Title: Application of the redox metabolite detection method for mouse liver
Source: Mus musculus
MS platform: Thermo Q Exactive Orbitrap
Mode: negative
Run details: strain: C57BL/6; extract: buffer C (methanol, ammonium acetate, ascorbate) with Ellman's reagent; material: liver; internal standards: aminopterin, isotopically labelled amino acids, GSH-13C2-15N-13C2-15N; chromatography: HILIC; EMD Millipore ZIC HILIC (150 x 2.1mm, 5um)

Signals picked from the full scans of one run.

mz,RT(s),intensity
193.008,403,6.6e4
274.000,403,6.5e4
275.013,403,6.0e4
321.985,403,5.7e4
275.979,403,5.6e4
277.944,403,4.5e4
398.957,403,4.2e4
343.967,403,4.1e4
111.045,403,3.3e4
167.005,403,3.2e4
202.120,405,3.7e4
365.036,406,3.8e4
243.062,407,1.9e5
242.028,407,1.8e5
289.029,407,1.1e5
252.994,407,5.0e4
138.986,408,4.2e5
229.987,408,2.8e5
333.019,408,2.6e5
350.976,408,1.5e5
307.989,408,1.3e5
260.993,408,1.1e5
394.938,408,7.2e4
152.023,408,7.0e4
131.036,408,4.3e4
151.032,408,3.5e4
275.979,408,3.5e4
325.042,409,7.6e4
183.968,410,5.4e4
146.082,410,5.3e4
149.046,410,3.8e4
107.934,410,3.6e4
138.941,410,3.6e4
108.020,411,5.4e4
164.955,411,4.9e4
258.921,411,4.4e4
116.080,413,3.7e4
396.971,414,8.4e4
141.092,414,5.1e4
222.915,414,4.1e4
173.057,417,2.3e5
228.932,417,8.4e4
140.978,417,6.7e4
152.996,417,6.7e4
187.098,419,1.1e5
228.993,419,5.2e4
125.900,419,3.6e4
107.050,419,3.3e4
184.938,419,3.2e4
193.024,419,3.2e4
154.947,420,5.4e4
366.080,421,2.7e5
254.015,422,2.4e5
172.958,422,1.5e5
302.161,422,1.1e5
188.939,422,9.4e4
300.040,422,6.9e4
236.005,422,5.5e4
244.986,422,4.2e4
180.989,422,3.6e4
153.092,422,3.3e4
156.943,423,6.9e4
159.066,423,6.6e4
198.954,423,5.6e4
175.072,423,4.0e4
221.182,423,3.4e4
317.975,424,9.7e4
182.536,425,6.3e4
122.086,425,6.0e4
220.147,425,5.0e4
128.072,425,5.0e4
254.034,425,3.9e4
367.084,425,3.9e4
275.013,426,3.5e4
397.964,426,1.6e5
394.992,426,8.4e4
131.036,426,7.3e4
394.938,426,6.7e4
791.945,426,6.4e4
362.994,426,5.7e4
204.913,426,5.4e4
456.940,426,5.2e4
298.943,426,4.4e4
276.988,426,4.0e4
280.983,426,3.3e4
177.041,428,1.7e5
122.968,428,7.5e4
206.950,428,5.5e4
154.015,428,3.3e4
170.028,429,4.6e4
786.160,431,6.5e4
116.080,431,3.5e4
159.030,431,3.4e4
282.085,432,1.8e5
806.136,432,8.6e4
422.997,432,5.4e4
255.110,432,4.5e4
127.077,432,4.3e4
297.047,434,8.7e4
195.051,434,3.7e4
302.055,435,6.6e4
274.130,435,3.6e4
828.118,435,3.2e4
426.937,436,3.2e5
260.993,436,2.1e5
229.987,436,1.7e5
350.976,436,1.3e5
276.987,436,8.9e4
321.985,436,8.2e4
586.993,436,6.6e4
661.122,436,6.2e4
458.902,436,5.8e4
303.975,436,4.7e4
398.957,436,4.4e4
273.976,436,3.9e4
275.979,436,3.7e4
261.980,436,3.5e4
254.698,437,1.6e5
335.017,437,1.5e5
455.098,437,8.1e4
275.013,437,8.1e4
181.992,437,7.7e4
883.126,437,7.6e4
107.025,437,7.2e4
227.045,437,4.9e4
255.089,437,3.8e4
138.002,437,3.4e4
241.145,437,3.3e4
441.057,438,2.6e5
341.560,438,2.9e5
410.564,438,8.9e4
222.982,438,6.8e4
116.960,438,6.4e4
149.097,438,4.3e4
155.071,438,3.5e4
131.071,438,3.2e4
187.042,440,2.2e5
131.037,440,1.7e5
219.032,440,5.9e4
118.005,440,5.7e4
146.036,440,4.5e4
186.046,440,4.4e4
173.082,440,3.7e4
145.062,440,3.6e4
121.052,440,3.2e4
379.007,441,4.0e4
179.056,441,9.0e4
442.057,441,4.9e4
228.013,441,4.6e4
208.993,441,4.4e4
293.702,441,3.6e4
164.058,443,5.5e4
120.070,443,4.6e4
196.029,443,3.6e4
554.069,444,1.7e5
365.994,444,1.3e5
242.041,444,7.7e4
276.530,444,4.7e4
356.077,444,4.5e4
149.046,444,4.3e4
145.124,444,4.2e4
122.033,444,3.6e4
111.045,444,3.3e4
586.097,446,3.9e5
202.049,446,1.7e5
88.040,446,1.2e5
451.042,446,8.6e4
267.109,446,5.4e4
162.041,446,4.6e4
113.061,446,3.8e4
292.544,447,1.7e5
555.072,447,4.2e4
355.074,447,2.9e5
608.079,447,4.3e4
168.078,447,3.6e4
130.015,449,1.8e5
221.182,449,3.9e4
308.013,449,3.3e4
397.964,450,3.3e5
151.061,450,3.0e5
416.947,450,2.0e5
308.981,450,1.6e5
260.993,450,1.5e5
394.993,450,1.4e5
362.993,450,1.4e5
131.037,450,1.4e5
275.013,450,1.2e5
350.976,450,1.2e5
190.094,450,1.1e5
394.987,450,1.0e5
276.988,450,1.0e5
427.941,450,7.8e4
305.051,450,7.6e4
222.982,450,5.7e4
277.944,450,5.1e4
273.977,450,4.3e4
343.967,450,4.2e4
146.036,450,4.1e4
331.000,450,4.0e4
394.931,450,3.9e4
